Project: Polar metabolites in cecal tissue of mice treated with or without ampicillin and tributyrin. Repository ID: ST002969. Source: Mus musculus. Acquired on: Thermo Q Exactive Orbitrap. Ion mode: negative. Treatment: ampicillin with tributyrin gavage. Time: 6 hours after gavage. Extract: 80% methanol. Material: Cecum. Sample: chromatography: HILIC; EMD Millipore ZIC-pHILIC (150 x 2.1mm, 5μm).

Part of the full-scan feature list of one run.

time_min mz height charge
1.39 65.014 2.9e5 -
1.39 72.987 1.7e5 -
1.39 69.009 1.0e5 -
1.39 100.041 4.2e4 -
1.39 93.009 3.7e4 -
1.39 61.024 3.7e4 -
1.46 116.072 5.4e4 -
1.49 121.030 1.1e5 -
1.52 133.052 1.1e5 -
1.52 122.036 6.3e4 -
1.52 173.083 5.5e4 -
1.52 149.047 4.1e4 -
1.55 166.054 3.0e5 -
1.55 128.010 2.9e5 -
1.55 72.988 1.6e5 -
1.59 91.030 1.8e5 -
1.59 66.010 9.8e4 -
1.59 147.068 8.5e4 -
1.59 105.046 8.0e4 -
1.59 131.036 7.4e4 -
1.59 171.068 6.4e4 -
1.59 186.078 5.4e4 -
1.59 206.082 4.0e4 -
1.62 60.978 1.4e5 -
1.65 61.008 1.5e5 -
1.69 128.010 2.8e5 -
1.72 60.931 5.5e4 -
1.72 100.004 4.0e4 -
1.75 102.056 2.4e5 -
1.75 61.008 1.6e5 -
1.85 132.057 3.8e5 -
1.85 92.026 3.1e5 -
1.85 121.052 2.4e5 -
1.85 133.052 2.3e5 -
1.85 131.036 1.9e5 -
1.85 118.041 1.9e5 -
1.85 130.041 1.8e5 -
1.85 171.067 1.5e5 -
1.85 61.008 1.4e5 -
1.85 136.052 1.4e5 -
1.85 157.052 1.4e5 -
1.85 148.052 1.4e5 -
1.85 107.025 1.4e5 -
1.85 147.068 1.3e5 -
1.85 122.036 1.1e5 -
1.85 186.078 1.1e5 -
1.85 159.068 1.1e5 -
1.85 105.046 1.0e5 -
1.85 108.057 1.0e5 -
1.85 81.046 9.2e4 -
1.85 90.010 9.1e4 -
1.85 134.072 7.9e4 -
1.85 162.067 6.7e4 -
1.85 116.025 6.0e4 -
1.85 135.068 5.3e4 -
1.85 84.028 4.1e4 -
1.85 666.060 1.3e5 -
1.85 814.575 7.9e4 -
1.85 713.514 7.2e4 -
1.88 95.025 9.6e4 -
1.88 108.020 6.6e4 -
1.88 673.481 3.5e5 -
1.88 711.533 2.7e5 1
1.88 697.482 2.2e5 1
1.88 735.533 2.1e5 -
1.88 792.551 1.6e5 -
1.88 709.518 1.6e5 1
1.88 733.519 1.6e5 1
1.88 669.298 1.5e5 -
1.88 713.548 1.4e5 1
1.88 479.355 1.3e5 -
1.88 804.554 1.2e5 -
1.88 498.930 1.1e5 -
1.88 493.372 1.0e5 -
1.88 756.554 9.6e4 -
1.88 834.536 9.3e4 -
1.88 786.542 9.2e4 -
1.88 731.500 8.6e4 -
1.88 830.571 8.5e4 -
1.88 816.553 8.4e4 -
1.88 737.548 8.2e4 -
1.88 637.305 7.9e4 -
1.88 833.535 7.7e4 -
1.88 662.560 7.4e4 -
1.88 764.559 7.3e4 -
1.88 812.559 6.8e4 -
1.91 421.226 2.9e5 1
1.91 144.992 3.8e4 -
1.91 778.540 3.7e5 1
1.91 461.274 3.1e5 1
1.91 776.522 2.7e5 -
1.91 770.536 2.5e5 -
1.91 707.502 2.5e5 1
1.91 805.505 2.1e5 1
1.91 527.304 2.0e5 1
1.91 721.482 1.8e5 1
1.91 802.539 1.6e5 1
1.91 780.555 1.5e5 -
1.91 449.272 1.2e5 -
1.91 464.976 1.1e5 -
1.91 507.369 1.1e5 -
1.91 806.571 9.9e4 1
1.91 768.520 9.2e4 -
1.91 671.467 8.2e4 -
1.91 789.527 5.8e4 -
1.91 687.497 5.4e4 -
1.91 507.388 5.2e4 -
1.91 667.062 4.8e4 -
1.94 749.587 2.1e5 1
1.94 794.538 2.1e5 -
1.94 505.317 2.1e5 1
1.94 661.556 1.9e5 -
1.94 674.485 1.5e5 1
1.94 789.471 1.5e5 -
1.94 713.625 1.5e5 1
1.94 807.518 9.1e4 -
1.94 779.600 7.4e4 -
1.94 790.504 6.9e4 -
1.97 65.014 3.2e5 -
1.97 65.998 3.0e5 -
1.97 68.014 3.0e5 -
1.97 66.010 1.3e5 -
1.97 353.216 1.3e5 -
1.97 59.985 9.3e4 -
1.97 383.353 9.2e4 -
1.97 111.009 6.1e4 -
1.97 645.562 3.5e5 1
1.97 631.546 2.4e5 1
1.97 788.522 9.5e4 -
1.97 742.504 7.6e4 -
2.00 250.145 3.0e5 -
2.00 91.022 1.8e5 -
2.00 355.322 1.2e5 -
2.00 381.337 9.5e4 -
2.01 493.499 1.4e5 -
2.01 451.453 1.4e5 -
2.03 315.137 2.0e5 -
2.03 72.989 1.6e5 -
2.03 60.977 1.3e5 -
2.03 225.228 6.8e4 -
2.04 605.355 3.8e5 -
2.04 443.247 2.7e5 -
2.04 447.064 1.8e5 -
2.04 585.331 1.1e5 -
2.04 505.335 5.4e4 -
2.06 313.078 1.6e5 -
2.06 332.174 1.3e5 -
2.06 121.030 1.3e5 -
2.06 299.109 9.2e4 -
2.06 265.290 8.2e4 -
2.06 166.040 6.5e4 -
2.06 637.505 3.5e5 -
2.06 661.505 3.4e5 1
2.06 651.376 3.3e5 -
2.06 563.308 3.1e5 -
2.06 665.536 2.6e5 -
2.06 847.444 2.6e5 -
2.06 613.506 1.6e5 -
2.06 473.399 1.2e5 -
2.09 183.012 3.1e5 -
2.09 134.036 2.4e5 -
2.09 337.205 2.2e5 -
2.09 397.226 1.9e5 -
2.09 148.052 1.8e5 -
2.09 417.210 1.7e5 -
2.09 307.195 1.5e5 -
2.09 323.190 1.4e5 -
2.09 237.117 1.3e5 -
2.09 381.232 1.3e5 -
2.09 135.971 1.1e5 -
2.09 285.222 8.2e4 -
2.09 349.205 6.1e4 -
2.09 73.029 4.4e4 -
2.09 582.510 2.5e5 -
2.09 493.299 2.3e5 -
2.09 529.304 1.9e5 -
2.09 679.516 1.7e5 -
2.09 727.443 1.6e5 -
2.09 802.659 1.6e5 -
2.09 469.283 1.6e5 -
2.09 875.298 1.5e5 -
2.09 695.513 1.4e5 -
2.09 639.521 1.4e5 -
2.12 321.174 3.8e5 -
2.12 303.200 3.5e5 -
2.12 335.190 3.3e5 -
2.12 363.018 2.2e5 -
2.12 337.184 2.1e5 -
2.12 321.211 2.0e5 -
2.12 418.317 2.0e5 -
2.12 79.956 1.8e5 -
2.12 209.085 1.7e5 -
2.12 410.237 1.6e5 -
2.12 399.275 1.4e5 -
2.12 242.176 1.1e5 -
2.12 363.221 9.7e4 -
2.12 65.031 6.8e4 -
2.12 497.294 3.0e5 -
2.12 485.280 2.8e5 -
2.12 472.347 2.7e5 -
